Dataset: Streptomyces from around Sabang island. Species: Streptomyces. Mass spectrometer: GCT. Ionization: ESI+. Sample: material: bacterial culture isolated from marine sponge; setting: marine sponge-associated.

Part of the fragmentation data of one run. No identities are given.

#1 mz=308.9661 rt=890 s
# major, > 20 %
107.0508,136.0743,103.0513,120.0672,307.1611,118.0589,119.0463,91.0479,283.1554,114.0347,115.0544,290.1668,261.1702
# minor, ≤ 20 %
294.0841,292.0629,292.1544,136.9716,293.1545

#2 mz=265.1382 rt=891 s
# major, > 20 %
120.0790,107.0676,106.0636,121.0796,263.1340,119.0601,116.0509,98.0531,118.0632,122.0687,128.0557,105.0636,126.0461
# minor, ≤ 20 %
134.0966,115.0467,140.0464,91.0493,246.1757

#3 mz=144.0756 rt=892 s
# major, > 20 %
115.0509,117.0717,144.0775,89.0276,90.0374,127.0486,113.0211
# minor, ≤ 20 %
118.0676,116.9782,125.9756

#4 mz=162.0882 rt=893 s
# major, > 20 %
144.0776,115.0505,105.0656,117.0618,103.0508
# minor, ≤ 20 %
130.0643,116.0558,143.0752,91.0484,145.0801,118.0638,89.0382,131.0632,155.0555,142.0680,90.0399,92.0589,140.0470

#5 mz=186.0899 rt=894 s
# major, > 20 %
115.0490,110.0566,126.0362,144.0815,117.0548,168.0780
# minor, ≤ 20 %
116.0635,108.0793,99.0178,140.0895,125.0316,151.1057,167.0899,100.0099,91.0470,112.0230,113.0237,121.0771

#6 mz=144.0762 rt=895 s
# major, > 20 %
115.0534,117.0589,113.0256,89.0298,91.0472
# minor, ≤ 20 %
116.0447,118.0566,129.0417,104.0470,113.8901,119.9454,46.9744,91.1260

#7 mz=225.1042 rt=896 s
# major, > 20 %
91.0506,107.0809,114.0913,128.0506,118.0631,120.0394,103.0493,106.0575,117.0783,105.0603,111.0360,154.0698,121.0575,97.0072,119.0835,133.0728,181.0708,114.0336

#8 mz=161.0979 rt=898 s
# major, > 20 %
115.0509,144.0790,117.0627,130.0663,89.0327
# minor, ≤ 20 %
103.0536,118.0630,116.0444,129.0532,91.0481,145.0889,128.0543,102.0451,143.0644,90.0390,105.0910,132.0793,126.0414

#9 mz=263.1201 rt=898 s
# major, > 20 %
263.1219,120.0735,126.0330
# minor, ≤ 20 %
145.0775,91.0484,121.0647,117.0679,106.0658,128.0545,103.0537,104.0488,112.0480,115.0448,101.0073,144.0691,261.1158,107.0835,135.1095

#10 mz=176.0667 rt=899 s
# major, > 20 %
130.0627,103.0495
# minor, ≤ 20 %
131.0668,117.0577,134.0623,102.0426,100.0698,89.0316,106.0635,104.0475,118.0550,115.0526,105.0575,146.0688,132.0666,148.1025,142.0694,128.0423

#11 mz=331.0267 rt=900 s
# major, > 20 %
311.1365,312.1369,105.0648,329.1358,120.0431,133.0618
# minor, ≤ 20 %
123.0806,121.0613,144.0813,117.0616,115.0508,106.0645,107.0455,91.0484,134.0644,313.1387,103.0507,314.1044

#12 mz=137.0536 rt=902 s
# major, > 20 %
91.0500,118.0606,120.0441
# minor, ≤ 20 %
108.0757,119.0674,94.0621,93.0526,68.0977,134.9992

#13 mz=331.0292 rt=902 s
# major, > 20 %
311.1374,105.0671,329.1439,121.0610,120.0447,312.1389,133.0625
# minor, ≤ 20 %
123.0782,103.0519,122.0631,130.0600,134.0667,107.0576,314.1151,253.0194,271.0262,150.0898,313.1396

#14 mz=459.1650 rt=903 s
# major, > 20 %
459.1692,144.0780,130.1201
# minor, ≤ 20 %
441.1592,457.1819,255.1189,440.1595,457.3051,258.1049,117.0715,145.0850,381.0858,143.0728,395.1284,302.1479,259.0846,443.1258,425.1533

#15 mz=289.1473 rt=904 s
# major, > 20 %
271.1407,289.1513,103.0498,144.0788
# minor, ≤ 20 %
272.1418,121.0651,131.0623,107.0560,130.0658,117.0611,91.0499,145.0781,120.0676,119.0729,138.1239,98.0537,122.0782,105.0662

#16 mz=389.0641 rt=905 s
# major, > 20 %
308.9682,329.0710,253.0227,105.0628,149.0211,387.2021,154.9845,312.0713,225.1001,152.9922,326.9794,282.0342,121.0554,271.0314,120.0412,311.0964,300.0258,310.9659

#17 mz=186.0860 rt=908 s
# major, > 20 %
126.0360,115.0433,116.0547,127.0531,110.0681,91.0455,112.0213
# minor, ≤ 20 %
113.0305,144.1195,128.0290,186.0867,112.1012,99.0324,117.0524,129.0564,141.0877,114.0264,130.0880

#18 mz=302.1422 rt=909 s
# major, > 20 %
284.1391,130.0625,302.1464,132.0434,285.1431
# minor, ≤ 20 %
256.1391,157.0781,158.0657,146.0600,131.0660,114.0452,104.0492,134.0611,128.0437,113.1051,118.0597,274.1476,99.0510

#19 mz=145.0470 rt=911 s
# major, > 20 %
115.0502,113.0294,126.0353
# minor, ≤ 20 %
117.0665,143.1049,91.0459,131.0519,112.0261,118.0700,89.0332,100.9625,104.9467,114.9782,75.9569,115.9937,141.0597

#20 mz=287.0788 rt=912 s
# major, > 20 %
105.0623,267.1118,98.0534,125.0627,114.0800,94.0615,271.1427,115.0523,133.0570,268.1169,285.1208,124.0586,144.0575,104.0357,145.0719,131.0615,147.0373,123.0732

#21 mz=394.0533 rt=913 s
# major, > 20 %
136.0360,105.0676,392.1385,316.0481,108.0429,314.1313,98.9701,149.0215,319.1338,318.0722,334.0494,347.1172,377.1172,349.1149,104.0522,357.1371,278.0829,123.0847

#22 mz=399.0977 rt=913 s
# major, > 20 %
397.1493,121.0632,380.1486,397.3070,339.0790,98.0991,279.0447,368.1045,116.0566,295.0592,319.1021,382.2097,265.1215,313.1604,340.1876,320.0092,355.1091,322.2351

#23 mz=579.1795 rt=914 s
# major, > 20 %
399.1097,279.0518
# minor, ≤ 20 %
339.0788,336.1241,280.0470,400.1240,401.1123,413.2637,398.1080,105.0655,312.1327,281.0554,414.2343,366.1380,397.0965,417.1223,337.1449,317.0849

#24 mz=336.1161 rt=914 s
# major, > 20 %
105.0636,106.0678,318.1260,334.0956,107.0355,305.1472,130.0683
# minor, ≤ 20 %
306.0985,117.0602,154.0669,120.0372,137.0631,134.0669,141.0357,257.1066,289.0731,304.1410,317.1087

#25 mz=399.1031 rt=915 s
# major, > 20 %
397.1953,117.0608,384.1275,118.0595,105.0502,134.0682,281.0845,338.1254,159.0235,130.0669,253.0630,335.1558,243.8541,355.0889,116.9779,279.0733,276.1402,314.1942

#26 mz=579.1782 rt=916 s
# major, > 20 %
399.1093,279.0469,400.1086
# minor, ≤ 20 %
339.0899,366.1353,280.0580,397.0899,336.1244,398.1169,281.0543,98.9692,338.1071,413.2582,313.1122,195.0304,401.0827,364.1620,302.1128

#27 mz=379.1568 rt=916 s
# major, > 20 %
105.0660,117.0680,301.1327,300.1329,350.1229
# minor, ≤ 20 %
302.1418,123.0718,106.0699,377.1729,121.0660,120.0381,155.0651,122.0815,279.0356,107.0482,303.1011,362.1445,361.1702

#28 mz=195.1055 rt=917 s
# major, > 20 %
130.0605,121.0771,91.0499,106.0670,108.0739,115.0473,119.0623,107.0544,124.1090,117.0632,150.1155,149.1065
# minor, ≤ 20 %
109.0676,169.1314,137.0612,104.0527,118.0582,136.0802

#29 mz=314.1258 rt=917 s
# major, > 20 %
121.0599,103.0501,117.0346,105.0696,177.0583,312.1305,145.0272,134.0524
# minor, ≤ 20 %
91.0445,266.0929,125.0754,135.0444,130.0740,146.0634,92.0497,284.1220,297.0973,294.0694

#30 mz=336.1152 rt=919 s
# major, > 20 %
105.0660,334.1936,106.0675
# minor, ≤ 20 %
260.1211,317.1372,134.0495,318.0782,316.0537,130.0679,139.0521,124.0753,287.1039,119.0495,262.1050,266.0975,293.1513,319.1212,111.0796

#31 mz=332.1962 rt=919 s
# major, > 20 %
105.0609,332.1947,330.1470,115.0459,299.0942,121.0502,103.0459,106.0482,289.1076,118.0667,256.0602,138.0569,107.0419,125.0492,101.0969,302.1518,314.1213,135.0457

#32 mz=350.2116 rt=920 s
# major, > 20 %
314.1899,332.2029,315.1908,333.2047
# minor, ≤ 20 %
120.0466,348.1979,273.1179,186.1015,121.0575,97.0241,105.0627,334.2010,334.1001,109.0251,272.0231,128.0987,331.0845,291.1054

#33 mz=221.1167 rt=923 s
# major, > 20 %
113.0290,140.0514,144.0434,115.0496,118.0578,132.0387,106.0609,112.0268,107.0509,134.0543,121.0821,105.0672,114.0356,145.0729
# minor, ≤ 20 %
160.0872,146.0764,129.0670,139.0469

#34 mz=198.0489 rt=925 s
# major, > 20 %
115.0577,116.0460,89.0295,97.0307,145.0596,178.0236,98.0582,108.0730,105.0618,134.0605,153.9799,117.0651,127.9687,114.0406,106.0592,118.0713,122.0596,126.0267

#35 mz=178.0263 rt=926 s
# major, > 20 %
120.0405,121.0613,100.9961,91.0467,103.0490
# minor, ≤ 20 %
132.0688,92.0372,133.0771,93.0618,130.0612,107.0479,117.0607,118.0680,147.0582,131.0758,89.0271,116.0371,106.0553

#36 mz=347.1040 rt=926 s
# major, > 20 %
268.9817,121.0675,317.1563,151.0755,329.1266,158.0807,137.0553,130.0697,270.0956,331.1556,345.2778,91.0454,286.1291,108.0808,267.1357,117.0449,328.1433,146.1018

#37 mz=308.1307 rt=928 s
# major, > 20 %
120.0482,291.1229,112.0313,121.0316,103.0585,110.0520,115.0483,144.0755,145.0552,131.0582,137.0973,290.1202,277.0728,94.0566,116.0390,289.1245,306.0993,306.1847

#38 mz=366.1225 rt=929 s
# major, > 20 %
130.0624,286.1583
# minor, ≤ 20 %
131.0651,287.1534,120.0401,105.0664,294.2116,281.1281,147.0496,123.0468,115.0584,121.0469,288.1028,303.1273,117.1060,290.1120,286.6857,347.0302

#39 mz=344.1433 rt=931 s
# major, > 20 %
117.0324,145.0248
# minor, ≤ 20 %
91.0512,149.0590,119.0471,89.0339,177.0518,105.0657,121.0593,342.1595,327.0739,147.0923,326.1461,136.0562,106.0430,95.0475,137.0451,118.0404

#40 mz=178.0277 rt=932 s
# major, > 20 %
121.0632,120.0417,100.9971
# minor, ≤ 20 %
103.0499,91.0472,115.0591,107.0485,118.0438,100.0729,105.0586,151.0156,117.0594,93.0624,132.0552,122.0979,108.0705,133.0835,134.0654

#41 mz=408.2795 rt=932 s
# major, > 20 %
408.2854
# minor, ≤ 20 %
98.0906,394.2836,378.1645,285.1306,392.2773,105.0717,120.0414,284.1186,287.0990,395.2796,137.0790,351.2503,108.0722,110.0695,332.1323,124.0422,133.0974

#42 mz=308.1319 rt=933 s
# major, > 20 %
308.1346
# minor, ≤ 20 %
134.0511,117.0655,120.0564,103.0543,115.0522,263.0968,277.0714,306.2646,136.9725,106.0644,142.0779,306.0747,288.1346,105.0730,306.1602,145.0915,266.9940

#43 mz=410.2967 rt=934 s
# major, > 20 %
408.2867,98.0901
# minor, ≤ 20 %
121.0501,130.0639,394.2569,147.0941,378.1281,120.0402,293.0988,337.1308,105.0621,391.1967,284.1378,129.0718,314.1333,150.1219,349.0655,394.1475

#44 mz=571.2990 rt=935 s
# major, > 20 %
130.0634,286.1534
# minor, ≤ 20 %
287.1551,131.0673,288.1599,132.0770,308.1284,127.0830,265.1404,366.1295,284.1078,344.1468

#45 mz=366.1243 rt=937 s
# major, > 20 %
130.0632,286.1523
# minor, ≤ 20 %
287.1564,131.0656,364.2143,145.0765,120.0393,103.0530,132.0767,289.1378,148.0813,121.0682,128.0441,336.1440,102.0439,288.1147,108.0487,138.0962

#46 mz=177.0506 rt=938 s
# major, > 20 %
100.9988,104.0469,121.0661
# minor, ≤ 20 %
103.0499,136.0916,117.0597,105.0661,106.0514,125.1083,96.0397,119.0673,94.0329,131.0587,115.0601,95.0782,100.1120,116.0555,124.0728

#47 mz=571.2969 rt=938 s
# major, > 20 %
130.0627,286.1531
# minor, ≤ 20 %
287.1542,131.0667,308.1387,344.1449,132.0822,569.1948,340.1289,284.0882,288.1615,343.1501,342.1389,118.0616,265.1304,377.1190,375.1134,296.1359

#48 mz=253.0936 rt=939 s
# major, > 20 %
138.0544,130.0627,91.0453,103.0523,109.0867,107.0723,141.0894,106.0593,116.0518,132.0740,131.0585,182.0487,111.0861,105.0735,175.0415,183.0872,119.0738,112.0704

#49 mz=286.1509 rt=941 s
# major, > 20 %
130.0621
# minor, ≤ 20 %
131.0658,103.0494,132.0717,270.1030,104.0521,117.0545,286.1504,128.0479,115.0450,121.0563,118.0644

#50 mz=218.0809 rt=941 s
# major, > 20 %
120.0416,115.0508,91.0472,121.0403,130.0673,128.0577,117.0558,108.0726,109.0721,129.0563,113.0320
# minor, ≤ 20 %
145.0857,116.0549,103.0495,121.1073,99.0715,144.0587,127.0559

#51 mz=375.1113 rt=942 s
# major, > 20 %
347.1260,160.0777,121.0612,373.1489,357.1036,328.1521,298.0694,105.0644,158.0628,356.1407,103.0503,345.1738,144.0529,130.0732,274.1039,305.0621,332.1121,331.1298

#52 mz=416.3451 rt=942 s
# major, > 20 %
416.3502
# minor, ≤ 20 %
98.0912,414.3262,398.3370

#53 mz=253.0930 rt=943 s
# major, > 20 %
105.0635,110.0570,138.0530,120.0759,116.0445,108.0640,115.0676,121.0735,251.1529,166.0323,178.0694,168.8668,123.0817,117.0485,119.0532,109.0697,149.1039,111.1386

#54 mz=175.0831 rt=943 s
# major, > 20 %
130.0560,96.0394,157.0760,115.0293,102.0416,131.0620,143.0704,132.0686,121.0571,117.0577,146.0525,116.0640,101.0745,118.0941
# minor, ≤ 20 %
95.9667,131.1277,104.0453,132.9413

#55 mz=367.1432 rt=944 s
# major, > 20 %
136.0378,108.0424,367.1438,126.0508
# minor, ≤ 20 %
349.1346,137.0396,289.1090,365.1657,154.0566,102.0497,209.0954,131.0662,109.0430,146.0571,103.0503,107.0413,303.1219,155.0508

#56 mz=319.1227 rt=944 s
# major, > 20 %
301.1028,317.1938,121.0542,120.0491,130.0592,118.0689,156.0834,145.0625,108.0689,137.0511,104.0366,132.0314,261.0872,107.0456,141.0980,125.0175,128.0587,146.0767

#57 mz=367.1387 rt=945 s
# major, > 20 %
136.0367,108.0432,126.0538,367.1394
# minor, ≤ 20 %
154.0455,349.1382,365.1805,137.0412,146.0625,102.0490,124.0342,289.1062,237.0725,127.0524,250.0788,348.1403,110.0494,130.0662

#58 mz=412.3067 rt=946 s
# major, > 20 %
410.3044,98.0900
# minor, ≤ 20 %
99.0869,126.1195,396.2920,133.1021,410.1435,131.0710,114.0666,380.2887,145.0861,105.0728,107.0764,294.1801,394.3030,342.1104,157.1012,130.0650

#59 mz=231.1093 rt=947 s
# major, > 20 %
130.0643,118.0604,103.0500
# minor, ≤ 20 %
128.0492,114.0601,157.0711,131.0617,91.0503,115.0551,146.0612,119.0647,158.0593,175.0873,156.0657,104.0452,145.0544,116.0511,129.0657

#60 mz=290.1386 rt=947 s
# major, > 20 %
127.0867,99.0863,120.0421,132.0425,118.0606
# minor, ≤ 20 %
155.0847,94.0567,98.0576,288.1359,113.0300,146.0616,197.0947,110.0543,270.1161,117.0718,147.1017,128.0614,115.0473

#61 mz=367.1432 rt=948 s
# major, > 20 %
136.0374,108.0420,126.0507
# minor, ≤ 20 %
349.1357,154.0498,137.0409,102.0513,146.0597,365.1928,237.0844,106.0257,124.0360,109.0449,135.0538,350.1445,289.1031,138.0472,305.1210

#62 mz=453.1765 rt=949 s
# major, > 20 %
120.0420,361.1331,277.0808,146.0552
# minor, ≤ 20 %
148.0384,379.1470,305.1466,453.1789,259.0755,436.1817,122.0569,451.1746,380.1408,121.0400,323.1609,138.0503,132.0394,130.0519

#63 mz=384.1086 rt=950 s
# major, > 20 %
366.1104,382.1779,308.9696,120.0431,367.0999,365.1412
# minor, ≤ 20 %
305.1419,325.0972,103.0445,118.0615,106.0593,341.0949,105.0311,306.1238,309.1169,287.0755,104.0457,250.0955

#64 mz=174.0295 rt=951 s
# major, > 20 %
103.0540,106.0604,102.0343,96.0542,117.0566,130.0642,103.9590,104.9845,104.0450,118.0622,101.0107,107.0701,161.2000
# minor, ≤ 20 %
115.1283,114.9895,101.9362,171.9960,96.9610

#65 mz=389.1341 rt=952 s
# major, > 20 %
389.1338,308.9775,130.0615,154.9877,136.9703,149.0145,387.2380,371.1496,172.9933,105.0666,370.1352,117.0595,294.1244,110.0588,326.9857,132.0757,343.1560
# minor, ≤ 20 %
120.0517

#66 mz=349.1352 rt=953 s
# major, > 20 %
347.1880,144.0730,333.1373,103.0446,316.1226,303.1213,130.0594,273.1225,120.0579,117.0465,285.1157,115.0325,146.0582,152.0669,121.0667,330.1619,270.0443,269.0425

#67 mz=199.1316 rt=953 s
# major, > 20 %
123.0513,115.0496,105.0506,121.0980,124.0490,98.0490,108.0593,110.0940,96.0702,102.9894,94.0152,122.9603,113.0069
# minor, ≤ 20 %
101.9459,83.0592,101.0470,126.0918,93.0825

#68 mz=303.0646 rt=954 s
# major, > 20 %
130.0650,105.0590,287.1367,171.0308,113.1002,107.0662,270.1115,103.0522,286.0971,110.0162,284.1435,128.0604,130.0053,138.0521,158.0887,254.0940,271.2567,134.0767

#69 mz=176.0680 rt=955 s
# major, > 20 %
130.0606,103.0509,131.0672,101.0008,132.0752,119.0627,116.0482,105.0589
# minor, ≤ 20 %
118.0597,93.0503,113.0319,89.0316,102.0431,115.0575,123.1212,109.0623,121.0625,91.0434

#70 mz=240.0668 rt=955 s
# major, > 20 %
105.0674,103.0491
# minor, ≤ 20 %
122.0950,100.0710,128.0614,164.1074,121.0665,115.0498,91.0446,107.0575,106.0556,135.0602,116.0394,119.0698,134.0875,142.0565

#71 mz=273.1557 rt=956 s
# major, > 20 %
116.0462,104.0458,120.0744,100.0705,105.0435,115.0520,118.0648,132.0443,128.0491,271.1184,100.9948,111.1120,253.0930,171.0777,97.0448,169.0808,122.0580,258.1194

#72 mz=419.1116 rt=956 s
# major, > 20 %
417.3504,283.0820,416.3382
# minor, ≤ 20 %
282.0740,417.1985,130.0606,389.1200,271.0922,403.1441,333.2216,297.0421,325.1028,107.0776,144.0825,387.1953,402.1410,126.0542,340.0843

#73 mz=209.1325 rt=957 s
# major, > 20 %
135.0895,138.1265,114.0899,115.0549
# minor, ≤ 20 %
133.0706,121.0730,163.1230,107.0666,140.0420,108.0680,109.0813,148.1031,98.0506,147.0939,122.0864,112.0199,138.0536,153.0648

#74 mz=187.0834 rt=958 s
# major, > 20 %
115.0498,110.0592,112.0153,159.0786,119.0511,126.0362,121.0278,105.0642,104.0496,120.0449,127.0378,140.0471,103.0505,116.0427,91.0491,118.0406,107.0494,131.0503
